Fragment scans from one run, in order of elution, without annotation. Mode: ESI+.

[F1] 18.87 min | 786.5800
184.0453: 100; 185.0713: 41; 186.0676: 37; 187.0975: 7; 645.6111: 19; 743.5322: 27

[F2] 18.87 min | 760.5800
184.0435: 100; 185.0600: 26; 186.0434: 12

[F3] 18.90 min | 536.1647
147.0657: 12; 149.0449: 50; 167.0555: 6; 221.0847: 13; 223.0636: 11; 225.0429: 3; 239.0946: 4; 281.0511: 100; 299.0619: 74; 326.9658: 13; 341.0179: 13; 344.9767: 18; 359.0288: 11; 415.0370: 50

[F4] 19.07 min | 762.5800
184.0766: 100; 185.0590: 50; 186.0408: 52; 187.0723: 11

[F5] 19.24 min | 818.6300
184.0541: 100; 635.5713: 4; 677.6260: 3; 759.5225: 32; 760.6336: 10; 780.7177: 4; 790.8533: 3

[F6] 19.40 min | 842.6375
659.5606: 13; 783.5371: 100; 784.6790: 64

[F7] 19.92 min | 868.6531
462.4652: 3; 528.4630: 7; 529.4933: 3; 627.4659: 7; 683.7098: 3; 793.7758: 5; 807.7350: 3; 808.6087: 25; 809.5723: 17; 810.6808: 100; 822.7161: 3; 850.6511: 6; 851.7136: 4

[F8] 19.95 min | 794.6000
184.0839: 100; 185.0865: 16; 526.4227: 4; 527.4163: 6; 611.6003: 4; 735.6295: 27

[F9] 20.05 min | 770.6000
184.0814: 100; 185.0620: 20; 186.1331: 3

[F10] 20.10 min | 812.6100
184.0558: 100; 185.0279: 18; 752.5779: 8; 753.5605: 6

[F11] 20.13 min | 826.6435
184.1461: 15; 462.3041: 10; 463.4697: 4; 464.3619: 15; 470.4658: 4; 490.4581: 9; 504.4798: 5; 554.5435: 5; 560.3534: 4; 561.8237: 4; 568.4739: 7; 626.6177: 4; 643.6398: 19; 663.7203: 9; 687.2787: 7; 692.7921: 5; 694.5375: 10; 707.0964: 5; 732.9362: 5; 764.7849: 9; 765.7303: 5; 766.9410: 16; 767.6638: 100; 768.7784: 88; 773.6385: 4; 774.9738: 5; 778.7318: 4; 790.8531: 5; 791.6254: 5; 795.6961: 11; 796.7031: 21; 797.3059: 7; 805.0548: 13; 808.0762: 18; 808.8602: 31; 809.7666: 13

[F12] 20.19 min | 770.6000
184.0658: 100; 185.0829: 21; 186.0869: 5

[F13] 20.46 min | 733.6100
184.0735: 100; 185.0772: 24; 186.0779: 10

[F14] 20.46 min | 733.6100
184.0566: 100; 185.0609: 30; 186.0759: 12; 715.6697: 19

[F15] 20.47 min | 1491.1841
731.6549: 49; 745.6688: 3; 760.6403: 68; 774.6958: 8; 943.6976: 100

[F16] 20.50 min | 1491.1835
731.7493: 35; 732.7075: 43; 733.6838: 27; 746.8052: 4; 760.7098: 43; 761.7253: 62; 762.7011: 32; 774.7131: 4; 775.7283: 10; 776.7892: 7; 943.0757: 4; 943.8181: 44; 944.7750: 100; 945.7565: 63

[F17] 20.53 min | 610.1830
147.0658: 4; 149.0451: 14; 221.0848: 30; 239.0952: 9; 266.9995: 10; 281.0515: 20; 285.0099: 21; 299.0621: 13; 344.9774: 3; 355.0706: 100; 400.9853: 15; 415.0373: 10; 418.9963: 5

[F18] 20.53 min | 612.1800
147.0658: 10; 149.0450: 36; 150.0438: 5; 151.0412: 7; 167.0563: 4; 221.0846: 48; 222.0846: 14; 223.0810: 19; 225.0438: 4; 239.0952: 15; 240.0961: 6; 241.0920: 5; 266.9992: 19; 267.9998: 8; 268.9962: 12; 281.0514: 27; 282.0515: 12; 283.0484: 18; 285.0099: 43; 286.0099: 19; 287.0071: 29; 299.0623: 17; 300.0620: 9; 301.0595: 12; 344.9770: 5; 346.9739: 6; 355.0704: 70; 356.0710: 50; 357.0681: 100; 400.9843: 9; 401.9861: 10; 402.9832: 27; 416.0365: 5; 417.0353: 12; 419.9971: 4; 420.9933: 9

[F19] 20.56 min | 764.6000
124.9997: 3; 184.0736: 100; 185.0773: 43; 186.0779: 47; 187.0817: 9

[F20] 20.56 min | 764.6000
184.0611: 100; 185.0550: 46; 186.0503: 59; 187.0556: 12; 636.9732: 5; 764.5939: 4

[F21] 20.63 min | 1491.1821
731.7330: 48; 760.7034: 69; 774.7836: 7; 943.7379: 100

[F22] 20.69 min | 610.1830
147.0656: 3; 149.0449: 14; 221.0845: 30; 239.0949: 9; 266.9990: 10; 281.0512: 19; 285.0097: 21; 299.0619: 15; 344.9771: 5; 355.0703: 100; 400.9849: 14; 415.0369: 10; 418.9951: 4

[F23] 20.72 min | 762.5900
184.0875: 100; 185.0680: 28; 186.0823: 10

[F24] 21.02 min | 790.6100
124.9999: 4; 184.0736: 100; 185.0771: 40; 186.0780: 44; 187.0814: 9

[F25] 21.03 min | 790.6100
184.0702: 100; 185.0478: 41; 186.0658: 36; 187.0845: 7

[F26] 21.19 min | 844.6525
184.0054: 12; 785.6566: 14; 786.7055: 100

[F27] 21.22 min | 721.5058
184.0648: 100; 185.1379: 13; 186.1416: 11; 345.2537: 4; 563.5981: 5; 580.7672: 8; 591.5614: 8; 597.6820: 25; 703.7223: 10

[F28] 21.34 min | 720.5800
184.0734: 100; 185.0867: 26; 186.0531: 8; 479.4077: 4; 480.3578: 4

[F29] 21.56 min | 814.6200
184.0940: 100; 185.0721: 17

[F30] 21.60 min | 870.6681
811.9167: 10; 812.7385: 100

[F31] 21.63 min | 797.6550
184.0821: 100; 185.0131: 5; 737.6345: 6; 738.7458: 6; 779.7601: 16

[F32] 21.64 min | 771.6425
184.0779: 100; 711.6186: 16; 712.6302: 5; 753.6807: 13

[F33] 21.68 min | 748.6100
184.0382: 100; 185.0424: 24; 186.1258: 8

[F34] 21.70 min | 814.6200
184.0634: 100; 185.0515: 18; 186.0286: 3; 771.5243: 4

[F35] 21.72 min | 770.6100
184.0618: 10; 629.5878: 100; 710.5833: 17; 711.5056: 7

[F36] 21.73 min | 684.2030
147.0659: 8; 149.0451: 29; 167.0556: 4; 207.0327: 9; 221.0848: 47; 223.0639: 7; 225.0434: 29; 239.0953: 15; 266.9995: 9; 281.0514: 18; 285.0100: 19; 295.1031: 3; 299.0622: 13; 341.0184: 100; 355.0707: 68; 359.0290: 82; 400.9856: 16; 415.0376: 3; 418.9959: 5; 429.0892: 40; 475.0037: 7

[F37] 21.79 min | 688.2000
147.0656: 10; 149.0449: 40; 151.0420: 20; 207.0324: 11; 221.0845: 49; 222.0854: 21; 223.0805: 35; 225.0439: 30; 226.0434: 16; 227.0393: 25; 239.0953: 14; 241.0922: 10; 282.0516: 11; 283.0484: 18; 285.0091: 13; 287.0064: 16; 301.0588: 13; 341.0185: 32; 342.0182: 38; 343.0161: 100; 344.0164: 42; 345.0136: 43; 355.0705: 19; 356.0711: 29; 357.0680: 78; 358.0674: 34; 359.0599: 32; 360.0291: 35; 361.0263: 82; 362.0265: 39; 363.0232: 32; 402.9842: 18; 403.9804: 10; 431.0865: 37; 432.0870: 23; 433.0857: 34

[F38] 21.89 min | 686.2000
147.0650: 11; 149.0450: 53; 151.0419: 12; 207.0327: 13; 221.0845: 66; 222.0852: 13; 223.0798: 20; 225.0434: 52; 226.0428: 10; 227.0395: 11; 239.0955: 23; 241.0923: 8; 281.0513: 18; 282.0521: 9; 283.0486: 12; 285.0095: 22; 286.0076: 11; 287.0067: 14; 299.0618: 16; 300.0641: 8; 301.0578: 9; 341.0178: 100; 342.0184: 49; 343.0161: 93; 355.0697: 59; 356.0706: 34; 357.0680: 69; 359.0284: 79; 360.0295: 42; 361.0265: 83; 400.9834: 10; 402.9828: 23; 429.0890: 18; 430.0892: 19; 431.0877: 47; 476.9983: 12

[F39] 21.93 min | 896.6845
492.3497: 5; 836.6307: 12; 837.6248: 13; 838.6931: 100

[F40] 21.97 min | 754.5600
361.2935: 15; 362.3107: 24; 363.3151: 14; 392.3317: 67; 393.3395: 100; 394.3123: 52; 735.6648: 8; 736.6714: 40

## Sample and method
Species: Homo sapiens
MS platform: LTQ Velos ETD
This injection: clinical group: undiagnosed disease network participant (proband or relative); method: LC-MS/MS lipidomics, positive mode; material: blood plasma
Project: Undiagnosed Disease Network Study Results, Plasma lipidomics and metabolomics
